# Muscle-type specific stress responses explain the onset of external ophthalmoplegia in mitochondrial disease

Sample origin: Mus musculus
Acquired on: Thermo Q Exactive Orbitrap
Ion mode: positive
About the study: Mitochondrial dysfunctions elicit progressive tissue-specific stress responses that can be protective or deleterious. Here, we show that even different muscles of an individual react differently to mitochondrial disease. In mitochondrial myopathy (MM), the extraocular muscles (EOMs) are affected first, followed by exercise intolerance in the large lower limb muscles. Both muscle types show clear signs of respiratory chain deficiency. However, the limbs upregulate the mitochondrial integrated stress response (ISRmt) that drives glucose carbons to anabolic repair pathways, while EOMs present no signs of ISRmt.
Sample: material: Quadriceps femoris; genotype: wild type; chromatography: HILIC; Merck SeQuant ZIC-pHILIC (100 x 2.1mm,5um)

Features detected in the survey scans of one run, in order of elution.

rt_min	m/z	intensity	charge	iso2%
1.94	255.232	7.0e5	-	-
1.94	372.347	6.9e5	-	-
1.94	301.238	6.6e5	-	-
1.94	343.284	6.3e5	-	-
1.94	225.221	6.2e5	-	-
1.94	325.139	5.8e5	-	-
1.94	245.226	5.8e5	-	-
1.94	362.290	5.6e5	-	-
1.94	337.237	5.6e5	-	-
1.94	265.216	5.0e5	-	-
1.94	341.232	4.9e5	-	-
1.94	308.230	4.7e5	-	-
1.94	263.201	4.5e5	-	-
1.94	339.289	4.4e5	-	-
1.94	356.243	4.4e5	-	-
1.94	193.139	4.4e5	-	-
1.94	423.274	4.4e5	-	-
1.94	265.253	3.7e5	-	-
1.94	336.248	3.7e5	-	-
1.94	353.268	3.2e5	-	-
1.94	437.265	3.1e5	-	-
1.94	334.295	3.0e5	-	-
1.96	277.216	1.7e6	1	-
1.96	309.242	1.5e6	-	-
1.96	299.222	1.3e6	-	-
1.96	344.243	1.1e6	-	-
1.96	281.211	1.1e6	-	-
1.96	246.152	1.1e6	-	-
1.96	321.206	7.6e5	-	-
1.96	290.142	7.3e5	-	-
1.96	358.259	7.2e5	-	-
1.96	360.274	7.1e5	-	-
1.96	381.202	6.5e5	-	-
1.96	306.243	6.3e5	-	-
1.96	390.323	5.7e5	-	-
1.96	298.274	5.2e5	-	-
1.96	352.248	5.1e5	-	-
1.96	336.217	4.9e5	-	-
1.96	440.358	4.6e5	-	-
1.96	277.180	4.4e5	-	-
